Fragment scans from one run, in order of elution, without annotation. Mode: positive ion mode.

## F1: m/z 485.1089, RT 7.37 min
485.1086 <1000>;
483.1934 <119>;
482.8595 <122>;
482.8257 <176>;
482.8159 <129>;
482.8016 <172>;
482.7372 <154>;
482.3176 <141>;
445.9938 <138>;
437.2672 <166>;
427.2237 <100>;
419.8987 <113>;
412.1525 <138>;
396.9399 <110>;
373.2308 <125>;
337.1919 <113>;
263.1238 <94>;
246.0574 <94>

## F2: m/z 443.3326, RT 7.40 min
443.3326 <1000>;
441.3705 <158>;
441.3371 <50>;
441.3036 <133>;
435.5001 <133>;
420.4332 <158>;
414.4612 <115>;
378.4583 <125>;
377.3220 <176>;
359.0404 <125>;
358.7654 <68>;
347.3926 <75>;
272.9023 <186>;
249.1332 <165>;
242.9176 <54>;
232.0132 <204>;
172.1089 <147>

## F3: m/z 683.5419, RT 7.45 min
659.5028 <232>;
650.4500 <174>;
637.3268 <178>;
546.9004 <183>;
397.7957 <224>;
355.1057 <158>;
354.8922 <187>;
354.2648 <332>;
353.2643 <1000>;
353.2123 <158>;
352.2413 <170>;
349.1916 <183>;
346.2328 <158>;
311.3060 <195>;
272.2681 <166>;
259.7414 <178>;
223.0572 <154>;
215.0995 <162>

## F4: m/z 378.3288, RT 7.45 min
378.3309 <1000>;
376.3211 <343>;
333.9639 <333>;
320.3911 <324>;
317.1357 <324>;
313.2702 <428>;
295.1516 <438>;
291.1616 <324>;
259.0528 <286>;
179.1092 <381>;
178.9789 <324>;
139.0857 <381>

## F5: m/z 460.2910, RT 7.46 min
458.4049 <617>;
457.3379 <783>;
446.8672 <917>;
444.4410 <850>;
441.3862 <433>;
441.3194 <450>;
423.2787 <700>;
420.2284 <583>;
419.2385 <667>;
416.2352 <433>;
415.2500 <583>;
393.3230 <583>;
295.8147 <534>;
254.1478 <900>;
240.9655 <534>;
232.1278 <1000>;
209.1110 <534>;
156.1414 <733>

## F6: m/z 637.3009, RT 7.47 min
637.3072 <1000>;
635.4669 <333>;
631.3022 <216>;
630.3732 <333>;
615.2832 <207>;
606.8928 <211>;
581.2385 <667>;
573.1406 <216>;
557.0654 <207>;
431.9073 <202>;
394.0985 <221>;
362.9169 <272>;
338.0239 <221>;
337.0230 <455>;
305.1828 <239>;
227.0522 <249>;
147.1250 <216>;
130.0747 <202>

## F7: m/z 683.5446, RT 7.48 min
679.4535 <186>;
672.8458 <285>;
652.3986 <203>;
650.9220 <221>;
430.8268 <215>;
413.1779 <238>;
362.9268 <337>;
355.2742 <308>;
354.2774 <390>;
353.2668 <1000>;
351.2604 <238>;
349.1915 <256>;
338.0312 <227>;
337.1362 <262>;
326.1072 <180>;
297.9009 <238>;
261.1018 <203>;
192.1018 <186>

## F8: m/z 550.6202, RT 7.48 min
550.6247 <1000>;
548.8316 <181>;
533.1677 <169>;
531.7499 <169>;
490.7908 <145>;
482.8152 <141>;
473.1559 <197>;
467.5499 <181>;
452.7414 <193>;
452.4368 <169>;
294.9398 <165>;
282.0127 <145>;
237.9715 <141>;
188.9811 <157>;
162.9320 <137>;
159.9861 <141>;
151.0773 <217>;
119.0828 <165>

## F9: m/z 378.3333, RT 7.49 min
378.3329 <1000>;
376.7462 <45>;
376.1174 <46>;
375.8359 <54>;
367.7083 <69>;
356.1447 <53>;
355.6683 <43>;
350.7617 <50>;
345.8892 <58>;
343.2981 <52>;
341.0838 <54>;
334.2986 <41>;
311.1274 <46>;
305.3187 <51>;
264.9363 <46>;
261.0122 <76>;
182.8946 <48>;
169.0780 <46>

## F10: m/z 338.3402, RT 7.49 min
336.2099 <613>;
322.3082 <613>;
321.3105 <1000>;
320.3380 <350>;
304.3224 <188>;
271.1278 <375>;
237.7878 <262>;
235.1765 <638>

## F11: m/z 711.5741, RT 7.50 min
708.4979 <294>;
708.4556 <373>;
702.4087 <229>;
680.4291 <255>;
633.4531 <248>;
462.2045 <229>;
441.1527 <274>;
433.2575 <294>;
421.2280 <268>;
381.2975 <229>;
381.2442 <235>;
381.1782 <242>;
380.3324 <353>;
379.3454 <647>;
378.3304 <1000>;
353.2668 <680>;
226.9466 <255>;
206.8773 <248>

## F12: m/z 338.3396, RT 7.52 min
338.3401 <1000>;
322.3236 <356>;
321.3141 <263>;
304.3157 <271>;
278.1500 <373>;
273.1848 <305>;
206.0718 <441>;
170.1554 <331>;
155.9679 <373>;
128.1028 <237>;
95.0278 <534>

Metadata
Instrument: maXis
Study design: Coral-associated Pseudoalteromonas isolate from Montastraea annularis was profiled by mass spectrometry.
Sample: run type: medium control; method: maXis instrument
Dataset: Coral microbial isolate PF 2ta6
